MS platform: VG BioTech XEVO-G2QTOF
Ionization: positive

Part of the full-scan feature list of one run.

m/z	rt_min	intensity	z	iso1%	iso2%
451.106	4.26	2.6e2	-	-	-
193.159	4.26	1.6e2	-	-	-
689.278	4.26	1.6e2	-	-	-
199.986	4.26	1.3e2	-	-	-
153.130	4.30	1.2e2	-	-	-
236.138	4.31	3.6e2	-	-	-
205.087	4.31	1.9e2	-	-	-
636.228	4.31	1.2e2	-	-	-
637.162	4.32	3.2e2	-	-	-
636.242	4.32	2.3e2	-	-	-
595.192	4.32	1.6e2	-	-	-
666.212	4.32	1.4e2	-	-	-
652.232	4.32	1.3e2	-	-	-
401.158	4.33	4.1e2	-	-	-
158.000	4.33	1.8e2	-	-	-
515.221	4.33	1.7e2	-	-	-
111.022	4.33	1.7e2	-	-	-
224.167	4.33	1.5e2	-	-	-
155.103	4.33	1.2e2	-	-	-
545.202	4.33	1.1e2	-	-	-
265.106	4.34	2.2e2	-	-	-
565.174	4.34	1.9e2	-	-	-
565.160	4.35	4.4e2	-	-	-
355.152	4.35	3.5e2	-	-	-
622.228	4.35	2.7e2	-	-	-
484.199	4.35	2.7e2	-	-	-
237.153	4.35	1.2e2	-	-	-
597.200	4.35	1.2e2	-	-	-
501.203	4.36	3.6e2	-	-	-
141.090	4.36	2.9e2	-	-	-
173.131	4.36	2.5e2	-	-	-
288.057	4.36	2.8e2	-	-	-
705.250	4.36	2.0e2	-	-	-
622.245	4.36	1.7e2	-	-	-
511.218	4.36	1.6e2	-	-	-
149.131	4.38	2.2e2	-	-	-
406.137	4.38	1.4e2	-	-	-
179.107	4.38	1.2e2	-	-	-
225.152	4.38	1.2e2	-	-	-
197.117	4.38	2.4e2	-	-	-
838.313	4.38	1.4e2	-	-	-
171.994	4.38	1.1e2	-	-	-
595.185	4.40	2.0e2	-	-	-
186.959	4.40	1.8e2	-	-	-
479.115	4.43	2.8e2	-	-	-
182.984	4.43	2.1e2	-	-	-
112.018	4.43	2.0e2	-	-	-
471.166	4.43	1.3e2	-	-	-
121.099	4.43	1.1e2	-	-	-
931.179	4.44	1.9e2	-	-	-
744.938	4.46	3.3e2	-	-	-
584.223	4.46	1.8e2	-	-	-
588.280	4.46	1.8e2	-	-	-
355.096	4.46	1.7e2	-	-	-
195.138	4.46	1.7e2	-	-	-
822.307	4.47	3.1e2	-	-	-
583.210	4.47	3.1e2	-	-	-
824.316	4.47	1.9e2	-	-	-
251.132	4.47	1.7e2	-	-	-
154.989	4.47	1.4e2	-	-	-
269.144	4.47	1.2e2	-	-	-
182.987	4.48	2.4e2	-	-	-
171.991	4.48	2.2e2	-	-	-
308.094	4.48	1.1e2	-	-	-
220.129	4.50	2.7e2	-	-	-
664.208	4.50	1.7e2	-	-	-
158.004	4.50	1.4e2	-	-	-
173.132	4.52	4.3e2	-	-	-
678.242	4.52	3.8e2	-	-	-
141.957	4.52	1.6e2	-	-	-
147.116	4.52	1.5e2	-	-	-
107.087	4.52	1.1e2	-	-	-
779.261	4.54	4.1e2	-	-	-
416.255	4.54	4.0e2	-	-	-
135.080	4.54	4.0e2	-	-	-
579.182	4.57	2.3e2	-	-	-
629.175	4.57	1.2e2	-	-	-
130.964	4.58	2.4e2	-	-	-
651.231	4.59	4.0e2	-	-	-
706.233	4.59	3.9e2	-	-	-
835.256	4.59	3.6e2	1	68	-
287.057	4.59	2.7e2	-	-	-
199.985	4.59	1.7e2	-	-	-
371.152	4.59	1.2e2	-	-	-
89.506	4.59	1.1e2	-	-	-
165.126	4.60	1.4e2	-	-	-
564.204	4.61	1.1e2	-	-	-
169.979	4.62	2.9e2	-	-	-
545.202	4.62	1.9e2	-	-	-
636.258	4.62	1.9e2	-	-	-
177.053	4.62	1.2e2	-	-	-
253.149	4.62	2.0e2	-	-	-
355.106	4.62	1.9e2	-	-	-
125.095	4.62	1.6e2	-	-	-
130.967	4.62	3.0e2	-	-	-
588.275	4.62	2.1e2	-	-	-
119.085	4.62	1.9e2	-	-	-
219.117	4.62	1.8e2	-	-	-
733.307	4.63	3.2e2	-	-	-
233.115	4.63	2.6e2	-	-	-
423.099	4.63	1.6e2	-	-	-
199.989	4.63	1.2e2	-	-	-
863.768	4.64	2.5e2	-	-	-
102.033	4.64	1.5e2	-	-	-
734.301	4.64	1.5e2	-	-	-
618.248	4.64	1.3e2	-	-	-
629.154	4.65	2.5e2	-	-	-
837.309	4.65	1.5e2	-	-	-
778.270	4.66	4.1e2	-	-	-
779.250	4.66	2.5e2	-	-	-
576.272	4.66	1.5e2	-	-	-
765.308	4.66	1.4e2	-	-	-
175.146	4.67	1.7e2	-	-	-
153.127	4.67	1.3e2	-	-	-
765.289	4.68	2.5e2	-	-	-
133.103	4.68	1.7e2	-	-	-
636.238	4.71	2.4e2	-	-	-
171.992	4.71	1.5e2	-	-	-
141.090	4.71	1.5e2	-	-	-
806.320	4.71	1.5e2	-	-	-
529.194	4.72	3.9e2	-	-	-
151.108	4.72	1.3e2	-	-	-
835.274	4.73	4.1e2	-	-	-
528.202	4.73	1.7e2	-	-	-
450.104	4.73	3.4e2	-	-	-
645.182	4.73	3.3e2	-	-	-
163.038	4.73	2.9e2	-	-	-
664.225	4.73	2.5e2	-	-	-
602.233	4.73	2.2e2	-	-	-
458.221	4.73	1.6e2	-	-	-
449.233	4.73	1.5e2	-	-	-
549.201	4.73	1.4e2	-	-	-
147.930	4.73	1.3e2	-	-	-
645.188	4.74	3.5e2	-	-	-
285.633	4.74	2.7e2	-	-	-
903.284	4.74	2.4e2	-	-	-
878.386	4.74	1.5e2	-	-	-
610.169	4.74	1.5e2	-	-	-
111.520	4.74	1.2e2	-	-	-
692.234	4.74	4.4e2	-	-	-
567.212	4.74	3.3e2	-	-	-
877.569	4.74	3.2e2	-	-	-
561.174	4.74	2.8e2	-	-	-
128.950	4.74	2.6e2	-	-	-
637.238	4.74	2.5e2	-	-	-
513.223	4.74	1.8e2	-	-	-
707.237	4.74	1.7e2	-	-	-
155.106	4.74	1.7e2	-	-	-
602.244	4.74	1.7e2	-	-	-
1096.954	4.74	1.1e2	2	146	-
566.210	4.75	3.9e2	-	-	-
211.123	4.75	3.2e2	-	-	-
133.101	4.75	2.8e2	-	-	-
277.116	4.75	2.2e2	-	-	-
731.972	4.75	2.1e2	-	-	-
731.815	4.75	1.9e2	-	-	-
1010.649	4.75	1.7e2	-	-	-
636.219	4.75	1.4e2	-	-	-
621.268	4.75	1.3e2	-	-	-
417.160	4.75	1.2e2	-	-	-
509.185	4.76	3.8e2	-	-	-
877.772	4.76	3.7e2	-	-	-
495.160	4.76	3.4e2	-	-	-
1347.189	4.76	2.1e2	-	-	-
593.161	4.76	2.0e2	-	-	-
169.973	4.76	1.6e2	-	-	-
616.230	4.76	1.5e2	-	-	-
153.127	4.76	1.3e2	-	-	-
1006.398	4.77	3.7e2	2	108	-
1342.194	4.77	3.6e2	-	-	-
1341.855	4.77	3.5e2	-	-	-
877.758	4.77	3.3e2	-	-	-
1010.409	4.77	3.3e2	2	76	-
606.274	4.77	3.1e2	-	-	-
878.368	4.77	2.7e2	-	-	-
427.161	4.77	2.2e2	-	-	-
186.955	4.77	1.7e2	-	-	-
570.241	4.77	1.6e2	-	-	-
125.094	4.77	1.6e2	-	-	-
1007.646	4.77	1.2e2	-	-	-
749.308	4.77	1.1e2	-	-	-
1007.149	4.77	2.8e2	-	-	-
1347.847	4.77	2.2e2	-	-	-
1097.220	4.77	1.6e2	-	-	-
572.267	4.77	1.4e2	-	-	-
1341.531	4.79	4.4e2	-	-	-
604.257	4.79	3.5e2	-	-	-
878.164	4.79	3.0e2	-	-	-
749.283	4.79	1.1e2	-	-	-
878.184	4.80	3.7e2	-	-	-
877.788	4.80	3.4e2	-	-	-
570.268	4.80	1.8e2	-	-	-
110.020	4.82	3.3e2	-	-	-
570.252	4.82	2.1e2	-	-	-
112.017	4.82	2.0e2	-	-	-
158.003	4.82	1.3e2	-	-	-
838.274	4.85	1.3e2	-	-	-
147.931	4.85	1.2e2	-	-	-
207.157	4.86	2.2e2	-	-	-
184.989	4.86	1.5e2	-	-	-
